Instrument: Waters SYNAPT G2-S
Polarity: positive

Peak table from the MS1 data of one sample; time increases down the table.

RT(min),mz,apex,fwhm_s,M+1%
12.34,130.065,5.0e2,111,-
12.34,845.701,4.5e2,71,-
12.34,734.799,4.0e2,41,-
12.34,138.092,3.1e2,84,-
12.39,257.136,1.2e3,247,-
12.39,167.117,3.3e2,67,-
12.39,259.151,3.2e2,23,-
12.39,705.128,2.5e2,80,-
12.39,243.930,2.2e2,33,-
12.39,168.140,2.1e2,33,-
12.39,130.159,2.1e2,56,-
12.47,734.807,5.8e2,67,-
12.47,331.213,4.8e2,31,-
12.47,630.781,4.5e2,139,-
12.47,167.081,2.9e2,71,-
12.47,831.697,2.4e2,28,-
12.47,191.118,2.3e2,31,-
12.47,177.102,2.1e2,31,-
12.47,488.268,1.9e2,28,-
12.47,104.071,1.8e2,31,-
12.53,719.520,4.3e2,28,-
12.53,787.583,3.3e2,33,-
12.53,317.046,3.2e2,56,-
12.53,189.051,3.0e2,107,-
12.53,241.177,3.0e2,23,-
12.53,266.840,2.4e2,28,-
12.53,313.214,1.9e2,35,-
12.61,164.119,6.9e2,71,-
12.61,761.563,4.8e2,31,-
12.61,150.977,3.5e2,232,-
12.61,175.123,3.5e2,43,-
12.61,229.105,3.1e2,88,-
12.61,204.126,3.0e2,48,-
12.61,190.136,2.8e2,24,-
12.61,343.172,2.7e2,36,-
12.61,169.134,2.6e2,31,-
12.61,533.223,2.4e2,16,-
12.66,137.108,1.0e3,228,-
12.66,150.103,8.8e2,191,-
12.66,483.182,4.7e2,15,-
12.66,133.077,4.6e2,112,-
12.66,362.150,3.6e2,235,-
12.66,595.230,3.5e2,20,-
12.66,277.106,2.7e2,48,-
12.66,631.273,2.4e2,16,-
12.66,173.108,2.2e2,23,-
12.66,428.818,1.7e2,48,-
12.72,538.162,9.3e2,15,-
12.72,162.103,9.1e2,237,-
12.72,354.284,8.6e2,77,-
12.72,421.146,8.0e2,140,-
12.72,175.133,5.1e2,48,-
12.72,467.204,4.9e2,24,-
12.72,258.279,3.6e2,103,-
12.72,444.241,3.3e2,48,-
12.72,286.952,3.1e2,71,-
12.72,304.299,3.0e2,31,-
12.72,190.133,3.0e2,28,-
12.72,283.224,2.7e2,43,-
12.72,261.073,2.6e2,43,-
12.72,337.233,2.6e2,56,-
12.72,705.502,2.1e2,36,-
12.72,192.911,2.0e2,24,-
12.80,377.120,1.1e3,204,-
12.80,483.173,5.3e2,24,-
12.80,366.138,3.5e2,72,-
12.80,832.681,3.1e2,88,-
12.80,156.080,3.0e2,24,-
12.80,303.108,2.1e2,64,-
12.86,149.108,5.5e2,33,-
12.86,355.283,4.4e2,99,-
12.86,161.108,4.3e2,76,-
12.86,166.134,4.0e2,72,-
12.86,174.103,3.8e2,52,-
12.86,255.120,3.8e2,35,-
12.86,245.114,3.4e2,103,-
12.86,217.145,3.3e2,52,-
12.86,167.116,3.1e2,28,-
12.86,166.952,2.7e2,51,-
12.86,299.146,2.6e2,35,-
12.86,350.267,2.3e2,31,-
12.86,110.060,2.1e2,39,-
12.94,193.133,5.5e2,40,-
12.94,130.066,4.9e2,43,-
12.94,610.185,4.6e2,95,-
12.94,400.218,3.1e2,36,-
12.94,172.153,3.0e2,64,-
12.94,100.076,1.7e2,31,-
12.99,125.108,2.0e3,232,-
12.99,493.223,2.9e2,35,-
12.99,329.191,2.1e2,43,-
13.07,111.092,1.0e3,167,-
13.07,402.355,4.5e2,48,-
13.07,289.155,2.8e2,59,-
13.07,152.082,2.4e2,36,-
13.13,123.092,1.5e3,227,-
13.13,213.110,1.4e3,43,-
13.13,166.109,5.6e2,79,-
13.13,376.218,4.6e2,43,-
13.13,206.140,4.5e2,15,-
13.13,181.109,4.3e2,36,-
13.13,609.258,3.3e2,33,-
13.13,401.141,3.1e2,36,-
13.13,338.285,2.3e2,28,-
13.19,146.981,1.7e3,176,-
13.19,164.129,8.9e2,20,-
13.19,315.178,7.6e2,92,-
13.19,107.061,7.2e2,20,-
13.19,177.113,5.1e2,40,-
13.19,153.103,4.9e2,95,-
13.19,166.116,4.4e2,24,-
13.19,509.199,4.4e2,20,-
13.19,259.916,4.3e2,48,-
13.19,123.941,4.1e2,56,-
13.19,172.093,4.0e2,15,-
13.19,245.136,3.7e2,33,-
13.19,291.865,3.7e2,48,-
13.19,163.123,3.4e2,43,-
13.19,414.216,3.4e2,48,-
13.19,209.140,3.1e2,28,-
13.27,190.912,2.0e3,20,-
13.27,387.136,1.8e3,12,-
13.27,834.744,1.6e3,20,-
13.27,122.097,1.5e3,215,-
13.27,403.109,9.5e2,15,-
13.27,290.074,9.0e2,148,-
13.27,846.701,7.0e2,31,-
13.27,151.098,6.4e2,15,-
13.27,455.123,5.7e2,15,-
13.27,206.886,5.5e2,36,-
13.27,134.071,5.1e2,115,-
13.27,216.127,5.0e2,43,-
13.27,168.114,4.8e2,92,-
13.27,496.807,4.2e2,20,-
13.27,420.882,4.2e2,43,-
13.27,495.824,4.1e2,59,-
13.27,179.117,3.7e2,40,-
13.33,216.922,8.4e2,25,-
13.33,231.123,7.0e2,20,-
13.33,149.083,6.0e2,49,-
13.46,133.064,1.2e3,24,-
13.54,213.889,2.0e3,12,-
13.54,229.860,3.9e2,28,-
13.60,115.979,7.1e2,31,-
13.60,139.964,5.6e2,44,-
13.66,111.969,1.4e3,28,-
13.66,258.885,9.2e2,16,-
13.66,160.964,9.2e2,39,-
13.74,247.892,1.8e3,35,-
13.74,196.913,1.4e3,67,-
13.74,145.930,1.3e3,35,-
13.74,135.993,1.2e3,35,-
13.74,411.754,1.1e3,28,-
13.74,218.867,8.8e2,36,-
13.74,217.860,7.8e2,35,-
13.74,219.898,7.5e2,31,-
13.74,201.956,7.1e2,39,-
13.74,222.959,6.5e2,49,-
13.74,185.892,6.5e2,24,-
13.74,136.463,6.2e2,24,-
13.74,100.932,6.0e2,44,-
13.74,127.979,5.5e2,36,-
13.74,138.960,5.3e2,36,-
13.74,367.823,5.0e2,21,-
13.74,224.907,4.9e2,36,-
13.74,325.869,4.3e2,39,-
13.74,114.963,4.2e2,49,-
13.74,260.887,4.1e2,31,-
13.79,172.977,2.1e3,43,-
13.79,279.864,1.4e3,47,-
13.79,101.940,1.4e3,47,-
13.79,124.956,1.4e3,35,-
13.79,303.883,1.3e3,36,-
13.79,193.917,1.0e3,52,-
13.79,392.814,1.0e3,28,-
13.79,234.862,1.0e3,31,-
13.79,453.783,6.9e2,20,-
13.79,194.928,6.9e2,59,-
13.79,172.862,6.3e2,36,-
13.79,396.791,6.1e2,36,-
13.79,260.861,6.0e2,21,-
13.79,186.956,5.7e2,31,-
13.79,216.932,4.4e2,28,-
13.79,174.879,4.4e2,20,-
13.79,297.875,4.0e2,39,-
13.79,211.930,3.9e2,52,-
13.79,115.940,2.7e2,23,-
13.79,226.393,2.5e2,36,-
13.87,131.951,2.1e3,39,-
13.87,201.887,1.6e3,47,-
13.87,276.884,1.5e3,28,-
13.87,411.758,1.0e3,32,-
13.87,192.922,8.3e2,28,-
13.87,210.939,5.4e2,44,-
13.87,188.938,5.1e2,40,-
13.87,149.957,4.3e2,23,-
13.87,185.927,4.2e2,28,-
13.87,116.928,3.5e2,24,-
13.87,128.971,3.2e2,47,-
13.87,194.938,3.1e2,31,-
